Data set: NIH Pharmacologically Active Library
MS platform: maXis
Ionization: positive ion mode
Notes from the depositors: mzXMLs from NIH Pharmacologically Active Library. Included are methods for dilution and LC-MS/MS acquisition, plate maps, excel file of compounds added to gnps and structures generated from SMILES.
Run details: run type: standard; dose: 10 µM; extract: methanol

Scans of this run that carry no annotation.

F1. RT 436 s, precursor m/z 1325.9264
#m/z (Th) | Relative
439.200 | 11
495.267 | 74
496.270 | 23
551.327 | 75
552.333 | 34
607.389 | 88
608.393 | 41
663.451 | 100
664.454 | 34
665.457 | 13

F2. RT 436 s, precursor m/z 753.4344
#m/z (Th) | Relative
94.066 | 35
662.413 | 20
685.432 | 100
686.442 | 54
687.439 | 22
709.372 | 59
710.385 | 55
711.379 | 96
712.368 | 23
749.493 | 30

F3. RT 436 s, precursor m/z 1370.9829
#m/z (Th) | Relative
495.265 | 35
551.327 | 31
607.389 | 52
608.395 | 20
663.453 | 100
664.455 | 45
665.458 | 14
685.426 | 16
708.516 | 24
709.516 | 15

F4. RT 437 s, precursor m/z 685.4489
#m/z (Th) | Relative
496.266 | 100

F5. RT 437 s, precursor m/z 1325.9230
#m/z (Th) | Relative
439.201 | 19
495.265 | 85
496.267 | 26
551.330 | 72
552.329 | 26
607.391 | 71
608.394 | 37
663.454 | 100
664.452 | 34
665.466 | 12

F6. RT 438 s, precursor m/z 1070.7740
#m/z (Th) | Relative
136.076 | 19
206.156 | 22
222.182 | 16
248.175 | 20
250.181 | 32
365.244 | 14
406.289 | 20
685.438 | 100
686.439 | 86
687.429 | 22

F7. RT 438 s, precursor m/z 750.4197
#m/z (Th) | Relative
301.032 | 25
657.402 | 17
685.436 | 60
686.434 | 18
693.352 | 41
695.343 | 18
709.377 | 100
710.370 | 49
711.380 | 52
712.388 | 29

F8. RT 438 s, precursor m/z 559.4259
#m/z (Th) | Relative
150.051 | 51
179.101 | 57
217.175 | 51
247.239 | 67
255.741 | 62
283.045 | 51
301.213 | 100
302.207 | 59
369.146 | 54
378.907 | 61

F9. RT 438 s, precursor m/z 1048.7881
#m/z (Th) | Relative
383.272 | 100
386.242 | 37
391.305 | 36
495.284 | 39
496.272 | 36
607.400 | 48
608.389 | 43
663.442 | 38
685.420 | 73
686.447 | 49

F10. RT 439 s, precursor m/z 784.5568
#m/z (Th) | Relative
122.097 | 100
124.086 | 30
439.207 | 11
495.261 | 21
496.261 | 10
551.330 | 12
607.397 | 17
608.385 | 10
685.431 | 30
686.435 | 18

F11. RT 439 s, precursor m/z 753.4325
#m/z (Th) | Relative
439.200 | 39
685.430 | 97
686.437 | 54
691.914 | 28
693.338 | 27
694.355 | 44
709.381 | 88
710.378 | 100
711.377 | 78
712.383 | 33

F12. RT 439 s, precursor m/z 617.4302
#m/z (Th) | Relative
141.994 | 15
185.112 | 13
221.144 | 11
221.179 | 15
225.112 | 13
283.169 | 15
287.169 | 11
298.217 | 12
301.170 | 13
617.423 | 100

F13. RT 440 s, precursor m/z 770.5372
#m/z (Th) | Relative
106.087 | 47
108.082 | 100
109.074 | 86
210.998 | 42
441.256 | 41
495.245 | 53
576.424 | 42
590.635 | 38
685.431 | 100
686.428 | 47

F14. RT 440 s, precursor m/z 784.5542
#m/z (Th) | Relative
108.078 | 7
122.097 | 100
123.094 | 12
124.089 | 18
383.165 | 9
495.258 | 11
607.379 | 7
663.446 | 10
685.426 | 14
686.437 | 12

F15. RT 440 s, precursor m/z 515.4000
#m/z (Th) | Relative
137.914 | 23
148.994 | 16
181.021 | 18
238.053 | 24
257.249 | 28
272.061 | 21
366.299 | 18
473.303 | 19
505.435 | 15
515.400 | 100

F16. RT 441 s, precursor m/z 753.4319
#m/z (Th) | Relative
94.066 | 22
685.429 | 100
686.436 | 26
693.354 | 24
694.347 | 21
695.352 | 19
709.376 | 96
710.383 | 77
711.377 | 75
713.369 | 28

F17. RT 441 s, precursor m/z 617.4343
#m/z (Th) | Relative
129.991 | 78
158.011 | 80
195.105 | 75
210.014 | 77
306.182 | 70
354.844 | 93
450.139 | 78
511.003 | 100
597.859 | 72
615.432 | 78

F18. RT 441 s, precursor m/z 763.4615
#m/z (Th) | Relative
101.072 | 28
129.986 | 27
226.962 | 29
295.936 | 25
495.263 | 27
552.324 | 31
608.245 | 34
685.431 | 100
685.510 | 27
686.427 | 42

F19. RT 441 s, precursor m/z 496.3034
#m/z (Th) | Relative
109.105 | 100
117.077 | 87
133.089 | 96
155.946 | 81
158.966 | 100
281.921 | 100
386.257 | 85
418.313 | 81
453.193 | 75
471.258 | 94

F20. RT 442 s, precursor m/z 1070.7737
#m/z (Th) | Relative
178.122 | 8
206.149 | 7
220.171 | 8
221.178 | 14
248.161 | 7
250.179 | 21
266.173 | 17
685.432 | 100
686.436 | 33
687.448 | 15

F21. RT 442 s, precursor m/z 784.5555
#m/z (Th) | Relative
120.083 | 7
122.097 | 100
124.087 | 20
327.081 | 8
495.264 | 17
551.314 | 19
607.387 | 9
685.440 | 11
686.458 | 10
717.365 | 7

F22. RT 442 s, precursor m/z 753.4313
#m/z (Th) | Relative
94.067 | 34
441.290 | 20
551.313 | 16
685.427 | 100
686.435 | 36
709.377 | 81
710.380 | 49
711.378 | 86
712.386 | 63
751.516 | 20

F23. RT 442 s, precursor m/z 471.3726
#m/z (Th) | Relative
116.838 | 42
143.088 | 39
161.131 | 39
174.029 | 40
250.059 | 100
292.192 | 40
306.121 | 55
307.121 | 41
362.185 | 44
469.303 | 40

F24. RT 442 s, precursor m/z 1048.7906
#m/z (Th) | Relative
383.312 | 31
439.200 | 36
495.264 | 100
496.269 | 54
551.327 | 80
552.329 | 37
607.390 | 71
663.450 | 51
664.453 | 52
685.422 | 19

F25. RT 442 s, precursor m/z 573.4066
#m/z (Th) | Relative
99.010 | 83
123.122 | 81
161.020 | 75
177.165 | 100
296.286 | 71
313.243 | 98
394.898 | 73
455.008 | 83
465.370 | 79
531.342 | 92

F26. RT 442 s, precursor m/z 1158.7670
#m/z (Th) | Relative
200.866 | 22
364.283 | 23
496.292 | 81
496.389 | 24
497.301 | 60
527.333 | 23
684.393 | 23
685.437 | 100
686.440 | 100
687.436 | 32

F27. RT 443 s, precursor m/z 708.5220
#m/z (Th) | Relative
383.142 | 45
439.205 | 100
440.207 | 31
495.265 | 88
496.264 | 42
497.275 | 15
551.329 | 78
552.328 | 30
553.332 | 17
607.391 | 29

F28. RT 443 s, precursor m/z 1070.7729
#m/z (Th) | Relative
164.108 | 13
178.120 | 19
221.174 | 17
236.168 | 20
250.177 | 29
266.173 | 15
395.266 | 12
685.436 | 100
686.436 | 81
687.450 | 15

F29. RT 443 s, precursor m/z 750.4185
#m/z (Th) | Relative
517.295 | 14
685.429 | 48
686.439 | 39
693.350 | 18
709.378 | 100
710.382 | 42
711.378 | 62
712.382 | 31
712.390 | 26
720.393 | 17

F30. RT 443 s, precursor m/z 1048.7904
#m/z (Th) | Relative
383.311 | 100
384.315 | 35
385.239 | 12
385.291 | 11
495.262 | 13
551.324 | 19
552.324 | 10
607.388 | 22
685.439 | 22
686.435 | 12

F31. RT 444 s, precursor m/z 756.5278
#m/z (Th) | Relative
94.068 | 39
495.255 | 35
685.427 | 37
686.412 | 43
686.442 | 100
687.447 | 43
689.466 | 28
691.394 | 29
693.401 | 29
712.373 | 41

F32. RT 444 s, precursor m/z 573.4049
#m/z (Th) | Relative
117.094 | 98
175.126 | 69
342.249 | 70
346.222 | 77
373.768 | 87
387.263 | 72
389.267 | 67
395.049 | 70
561.966 | 67
570.376 | 100

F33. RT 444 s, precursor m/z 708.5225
#m/z (Th) | Relative
327.079 | 30
383.140 | 42
439.203 | 63
440.206 | 40
495.264 | 100
496.268 | 37
551.327 | 37
552.325 | 23
607.385 | 39
608.385 | 22

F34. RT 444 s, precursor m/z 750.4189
#m/z (Th) | Relative
653.325 | 16
685.437 | 68
693.339 | 20
693.358 | 31
694.351 | 15
695.327 | 16
709.379 | 100
710.387 | 49
711.379 | 49
712.387 | 17

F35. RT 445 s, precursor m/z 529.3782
#m/z (Th) | Relative
123.116 | 12
149.128 | 12
159.111 | 13
185.047 | 13
284.799 | 12
404.240 | 15
424.093 | 11
478.222 | 11
527.832 | 12
529.371 | 100

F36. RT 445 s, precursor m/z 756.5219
#m/z (Th) | Relative
94.067 | 25
115.078 | 17
371.083 | 18
495.272 | 30
683.618 | 18
685.435 | 100
686.438 | 49
687.450 | 38
711.374 | 19
712.390 | 50

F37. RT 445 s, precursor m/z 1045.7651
#m/z (Th) | Relative
338.340 | 34
383.224 | 79
383.310 | 85
384.321 | 31
385.237 | 39
664.452 | 26
685.434 | 100
686.443 | 54
691.398 | 33
691.902 | 32

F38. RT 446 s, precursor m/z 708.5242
#m/z (Th) | Relative
383.139 | 39
439.201 | 100
440.199 | 26
495.267 | 94
496.268 | 69
551.328 | 56
552.339 | 18
607.382 | 49
663.458 | 42
706.487 | 17

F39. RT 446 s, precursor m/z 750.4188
#m/z (Th) | Relative
278.208 | 11
685.429 | 100
686.435 | 26
693.359 | 25
694.354 | 18
695.345 | 14
709.379 | 92
710.379 | 63
711.367 | 39
712.376 | 37

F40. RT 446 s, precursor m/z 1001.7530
#m/z (Th) | Relative
337.104 | 33
339.168 | 25
339.283 | 100
340.242 | 20
340.289 | 40
495.258 | 54
607.374 | 38
663.440 | 28
685.434 | 68
686.440 | 30

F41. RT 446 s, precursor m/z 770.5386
#m/z (Th) | Relative
101.062 | 18
108.083 | 100
109.078 | 34
110.061 | 17
157.059 | 18
196.091 | 20
329.082 | 20
438.268 | 19
634.900 | 18
685.443 | 39

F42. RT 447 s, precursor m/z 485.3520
#m/z (Th) | Relative
161.126 | 71
163.146 | 100
177.022 | 89
213.158 | 71
236.150 | 89
273.787 | 98
307.902 | 91
335.271 | 64
440.317 | 71
448.321 | 64

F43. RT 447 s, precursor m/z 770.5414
#m/z (Th) | Relative
108.082 | 100
109.078 | 37
411.310 | 17
438.777 | 19
495.281 | 17
524.349 | 18
677.440 | 17
685.430 | 28
686.420 | 22
719.804 | 17

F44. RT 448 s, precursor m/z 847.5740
#m/z (Th) | Relative
158.081 | 22
184.117 | 19
185.115 | 79
397.248 | 19
476.175 | 19
565.690 | 21
663.418 | 22
685.433 | 100
686.448 | 41
687.441 | 42

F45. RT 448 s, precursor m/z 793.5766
#m/z (Th) | Relative
107.071 | 86
130.066 | 52
130.159 | 89
133.078 | 79
133.988 | 91
371.245 | 50
608.400 | 73
670.558 | 59
685.438 | 79
686.438 | 100

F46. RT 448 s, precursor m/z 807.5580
#m/z (Th) | Relative
145.166 | 33
147.094 | 100
150.130 | 50
347.189 | 32
474.431 | 36
474.821 | 32
556.126 | 34
666.313 | 48
669.332 | 32
764.867 | 32

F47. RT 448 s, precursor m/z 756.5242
#m/z (Th) | Relative
94.066 | 75
96.924 | 24
495.255 | 21
535.302 | 22
647.425 | 32
685.430 | 100
686.441 | 87
687.473 | 29
692.410 | 24
712.379 | 47

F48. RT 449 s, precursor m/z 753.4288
#m/z (Th) | Relative
685.435 | 82
686.432 | 20
693.339 | 34
709.379 | 100
710.383 | 51
711.385 | 78
712.386 | 51
713.391 | 17
749.541 | 30
750.535 | 35

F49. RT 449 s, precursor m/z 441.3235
#m/z (Th) | Relative
218.047 | 68
262.044 | 56
271.106 | 70
291.078 | 65
341.094 | 62
352.676 | 98
353.183 | 85
353.679 | 100
403.208 | 57
436.076 | 61

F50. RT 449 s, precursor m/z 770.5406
#m/z (Th) | Relative
108.083 | 100
109.075 | 69
110.074 | 32
179.003 | 27
226.960 | 29
439.208 | 37
663.434 | 32
685.431 | 32
686.445 | 41
727.384 | 36

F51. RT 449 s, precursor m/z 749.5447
#m/z (Th) | Relative
367.844 | 10
685.437 | 26
693.343 | 37
694.342 | 13
695.340 | 19
709.378 | 100
710.386 | 45
711.377 | 68
712.380 | 18
749.543 | 41

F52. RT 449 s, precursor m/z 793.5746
#m/z (Th) | Relative
130.160 | 55
131.158 | 27
132.106 | 32
134.107 | 34
136.115 | 60
274.978 | 32
417.789 | 26
685.432 | 100
700.446 | 26
793.569 | 98

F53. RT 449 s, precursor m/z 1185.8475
#m/z (Th) | Relative
259.169 | 15
283.049 | 13
337.871 | 14
418.424 | 14
455.765 | 20
523.380 | 100
524.378 | 55
529.210 | 13
685.432 | 72
686.437 | 28

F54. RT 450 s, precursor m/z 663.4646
#m/z (Th) | Relative
327.078 | 32
383.141 | 60
384.144 | 13
439.202 | 91
440.205 | 28
495.265 | 100
496.266 | 34
551.326 | 39
552.330 | 24
607.389 | 21

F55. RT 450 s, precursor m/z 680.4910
#m/z (Th) | Relative
327.077 | 17
383.141 | 34
439.202 | 83
440.207 | 22
495.265 | 100
496.269 | 23
551.328 | 83
552.331 | 26
607.391 | 33
608.392 | 23

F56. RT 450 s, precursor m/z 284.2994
#m/z (Th) | Relative
116.110 | 70
172.120 | 100
186.118 | 78
186.175 | 73
197.213 | 77
198.121 | 72
200.779 | 69
224.153 | 75
230.868 | 69
240.146 | 100

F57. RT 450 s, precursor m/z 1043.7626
#m/z (Th) | Relative
307.228 | 5
381.293 | 7
383.313 | 7
385.229 | 10
385.302 | 5
685.128 | 5
685.432 | 100
686.436 | 55
687.419 | 9
687.457 | 7

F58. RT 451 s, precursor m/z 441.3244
#m/z (Th) | Relative
133.070 | 26
325.154 | 34
338.064 | 23
352.675 | 100
353.175 | 43
353.675 | 43
354.653 | 26
354.680 | 27
355.178 | 31
441.319 | 30

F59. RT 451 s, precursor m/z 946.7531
#m/z (Th) | Relative
285.132 | 36
285.185 | 29
495.267 | 100
551.330 | 39
553.314 | 25
607.395 | 39
608.396 | 47
663.440 | 40
664.457 | 29
685.431 | 62

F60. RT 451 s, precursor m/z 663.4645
#m/z (Th) | Relative
327.079 | 33
383.140 | 60
384.142 | 15
439.202 | 82
440.206 | 30
495.263 | 100
496.267 | 37
551.326 | 38
552.327 | 17
607.390 | 15

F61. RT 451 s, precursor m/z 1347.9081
#m/z (Th) | Relative
685.434 | 100
686.437 | 44
687.438 | 10

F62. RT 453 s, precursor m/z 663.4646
#m/z (Th) | Relative
327.077 | 28
383.139 | 74
384.142 | 17
439.201 | 68
440.206 | 21
495.264 | 100
496.267 | 37
551.325 | 39
552.327 | 18
661.481 | 13

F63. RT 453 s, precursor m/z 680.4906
#m/z (Th) | Relative
383.138 | 50
439.200 | 71
440.206 | 19
495.264 | 100
496.265 | 39
551.325 | 60
552.328 | 32
607.389 | 49
608.395 | 22
663.453 | 18

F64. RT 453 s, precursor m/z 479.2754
#m/z (Th) | Relative
121.009 | 50
190.163 | 50
226.949 | 63
251.051 | 62
270.065 | 57
308.103 | 100
364.166 | 74
365.179 | 65
368.083 | 76
475.297 | 52

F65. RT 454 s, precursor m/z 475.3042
#m/z (Th) | Relative
109.101 | 17
176.191 | 18
251.046 | 60
252.050 | 30
284.302 | 17
307.109 | 100
308.110 | 44
363.171 | 58
473.338 | 25
473.437 | 21

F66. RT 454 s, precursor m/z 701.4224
#m/z (Th) | Relative
52.893 | 61
140.964 | 60
184.876 | 64
519.276 | 64
519.319 | 58
648.927 | 54
679.257 | 65
685.439 | 58
699.475 | 100
701.415 | 79

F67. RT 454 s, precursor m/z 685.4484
#m/z (Th) | Relative
497.274 | 100

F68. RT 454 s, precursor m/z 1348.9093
#m/z (Th) | Relative
685.433 | 100
686.437 | 54
687.439 | 10
688.445 | 4

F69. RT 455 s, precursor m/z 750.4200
#m/z (Th) | Relative
333.053 | 8
653.324 | 11
685.430 | 22
686.453 | 9
693.346 | 16
695.353 | 10
709.380 | 100
710.386 | 32
711.383 | 32
712.396 | 28

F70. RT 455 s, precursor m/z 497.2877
#m/z (Th) | Relative
109.105 | 27
190.872 | 24
264.291 | 26
346.785 | 24
385.150 | 24
441.215 | 38
442.219 | 24
477.269 | 25
494.311 | 24
497.284 | 100

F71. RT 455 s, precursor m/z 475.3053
#m/z (Th) | Relative
147.118 | 14
153.069 | 11
157.102 | 10
251.045 | 100
252.050 | 16
307.109 | 30
363.162 | 35
364.182 | 10
365.183 | 11
411.115 | 9

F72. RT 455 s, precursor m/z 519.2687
#m/z (Th) | Relative
132.987 | 75
140.958 | 76
171.140 | 76
251.040 | 85
363.167 | 98
401.296 | 82
474.309 | 100
479.402 | 89
511.332 | 76
515.784 | 82

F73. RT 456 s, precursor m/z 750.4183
#m/z (Th) | Relative
522.222 | 8
653.317 | 8
685.430 | 20
693.347 | 26
694.340 | 10
695.343 | 14
709.379 | 100
710.382 | 66
711.381 | 47
712.377 | 26

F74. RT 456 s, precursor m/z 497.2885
#m/z (Th) | Relative
146.098 | 34
177.157 | 34
215.173 | 42
270.311 | 43
280.210 | 38
440.199 | 41
441.203 | 100
443.228 | 39
495.256 | 44
495.370 | 38

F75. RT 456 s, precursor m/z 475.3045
#m/z (Th) | Relative
153.070 | 12
175.019 | 16
184.891 | 14
233.035 | 12
251.048 | 100
252.048 | 15
307.111 | 40
308.115 | 15
363.169 | 38
473.341 | 12

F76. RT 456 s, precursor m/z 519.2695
#m/z (Th) | Relative
156.031 | 78
184.891 | 82
185.890 | 78
205.205 | 63
230.160 | 84
294.261 | 60
372.780 | 76
381.752 | 68
515.775 | 75
517.368 | 100

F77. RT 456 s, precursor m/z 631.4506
#m/z (Th) | Relative
222.127 | 74
223.054 | 85
226.965 | 100
306.280 | 85
344.775 | 77
355.084 | 96
363.163 | 92
500.276 | 83
586.426 | 77
628.946 | 74

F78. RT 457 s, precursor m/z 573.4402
#m/z (Th) | Relative
128.965 | 77
176.157 | 68
184.893 | 80
245.942 | 77
331.346 | 85
373.134 | 68
384.339 | 100
427.387 | 70
473.252 | 68
505.344 | 72

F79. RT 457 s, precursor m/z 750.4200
#m/z (Th) | Relative
685.434 | 25
686.434 | 12
693.338 | 24
694.362 | 15
695.333 | 12
709.379 | 100
710.382 | 55
711.377 | 60
711.441 | 13
712.382 | 28

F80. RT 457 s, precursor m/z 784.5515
#m/z (Th) | Relative
106.066 | 14
122.097 | 100
123.094 | 18
124.087 | 20
384.152 | 11
439.196 | 13
495.257 | 15
551.335 | 20
607.401 | 15
686.414 | 11

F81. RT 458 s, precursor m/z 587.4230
#m/z (Th) | Relative
133.098 | 56
166.095 | 79
192.065 | 67
307.221 | 62
340.256 | 62
451.686 | 59
493.670 | 75
541.399 | 100
585.346 | 70
585.428 | 58

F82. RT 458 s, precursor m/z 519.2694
#m/z (Th) | Relative
123.120 | 54
135.008 | 63
135.117 | 59
435.240 | 53
461.266 | 61
499.178 | 52
516.806 | 68
517.286 | 54
517.359 | 100
517.450 | 52

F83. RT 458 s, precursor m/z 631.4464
#m/z (Th) | Relative
183.971 | 68
184.891 | 100
226.171 | 68
241.088 | 79
261.094 | 86
334.939 | 70
342.274 | 75
470.386 | 70
563.376 | 70
629.780 | 83

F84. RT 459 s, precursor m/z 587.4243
#m/z (Th) | Relative
108.091 | 100
234.172 | 68
240.140 | 75
245.829 | 81
306.046 | 85
365.233 | 68
519.268 | 79
520.264 | 83
538.724 | 94
549.420 | 74

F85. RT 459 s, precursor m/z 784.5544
#m/z (Th) | Relative
107.011 | 12
122.096 | 100
123.092 | 19
129.993 | 12
167.113 | 13
495.268 | 16
495.309 | 12
551.330 | 13
663.449 | 12
685.417 | 22

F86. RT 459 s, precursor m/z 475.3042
#m/z (Th) | Relative
116.056 | 30
123.118 | 25
143.019 | 25
172.121 | 27
192.139 | 25
251.048 | 100
252.051 | 25
307.114 | 54
473.350 | 40
475.306 | 42

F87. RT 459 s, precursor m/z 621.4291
#m/z (Th) | Relative
157.062 | 43
184.893 | 100
186.895 | 46
269.872 | 42
306.192 | 44
331.176 | 43
340.365 | 87
535.486 | 46
538.235 | 47
619.508 | 45

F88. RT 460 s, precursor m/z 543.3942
#m/z (Th) | Relative
135.119 | 72
149.128 | 67
151.027 | 70
170.978 | 77
184.893 | 79
203.180 | 69
264.006 | 74
326.214 | 79
515.390 | 77
541.432 | 100

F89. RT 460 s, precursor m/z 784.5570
#m/z (Th) | Relative
107.074 | 16
122.097 | 100
123.098 | 21
124.088 | 15
218.173 | 12
226.168 | 12
439.198 | 15
456.270 | 12
495.262 | 15
663.449 | 13

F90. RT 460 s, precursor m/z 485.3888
#m/z (Th) | Relative
177.119 | 100
199.188 | 68
201.165 | 75
218.194 | 71
227.184 | 76
283.042 | 70
294.237 | 79
376.393 | 81
464.164 | 75
477.809 | 75

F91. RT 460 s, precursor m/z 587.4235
#m/z (Th) | Relative
144.063 | 62
205.187 | 61
236.104 | 81
247.151 | 62
287.142 | 61
321.051 | 61
413.341 | 74
585.192 | 67
585.360 | 100
585.506 | 59

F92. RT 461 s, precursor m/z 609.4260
#m/z (Th) | Relative
171.085 | 91
186.080 | 100
191.908 | 83
237.154 | 81
250.888 | 89
299.074 | 87
320.182 | 78
349.183 | 76
355.065 | 81
421.306 | 80

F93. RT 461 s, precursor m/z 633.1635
#m/z (Th) | Relative
226.952 | 65
239.101 | 56
269.996 | 44
271.142 | 47
281.090 | 40
374.087 | 45
402.037 | 42
533.360 | 44
611.494 | 40
631.436 | 100

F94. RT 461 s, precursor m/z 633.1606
#m/z (Th) | Relative
155.078 | 36
158.968 | 31
167.048 | 29
216.105 | 32
266.993 | 31
283.052 | 34
299.060 | 31
302.245 | 31
583.363 | 31
631.437 | 100

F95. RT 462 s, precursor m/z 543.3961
#m/z (Th) | Relative
184.890 | 85
213.152 | 100
298.303 | 78
301.339 | 73
347.790 | 76
375.239 | 98
395.484 | 91
459.344 | 76
467.334 | 78
497.386 | 75

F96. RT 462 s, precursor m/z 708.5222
#m/z (Th) | Relative
227.174 | 24
383.135 | 29
439.202 | 36
495.262 | 100
496.263 | 31
551.320 | 33
552.323 | 29
607.391 | 52
608.375 | 25
663.451 | 26

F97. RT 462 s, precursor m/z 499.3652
#m/z (Th) | Relative
122.106 | 86
134.089 | 76
163.105 | 78
211.120 | 86
219.973 | 76
441.883 | 76
464.190 | 84
497.275 | 100
497.412 | 78
497.808 | 90

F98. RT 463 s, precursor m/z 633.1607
#m/z (Th) | Relative
90.980 | 41
150.053 | 46
225.054 | 47
226.956 | 71
227.045 | 100
283.042 | 57
299.075 | 58
356.086 | 48
535.827 | 45
631.403 | 67

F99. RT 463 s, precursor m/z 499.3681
#m/z (Th) | Relative
84.902 | 77
133.091 | 80
139.885 | 73
158.968 | 100
211.071 | 67
412.682 | 73
480.305 | 71
491.276 | 67
496.273 | 82
497.382 | 89

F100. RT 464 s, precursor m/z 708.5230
#m/z (Th) | Relative
383.139 | 70
413.269 | 43
439.205 | 89
495.261 | 100
496.260 | 75
552.333 | 48
608.388 | 54
671.289 | 47
687.472 | 45
705.509 | 60
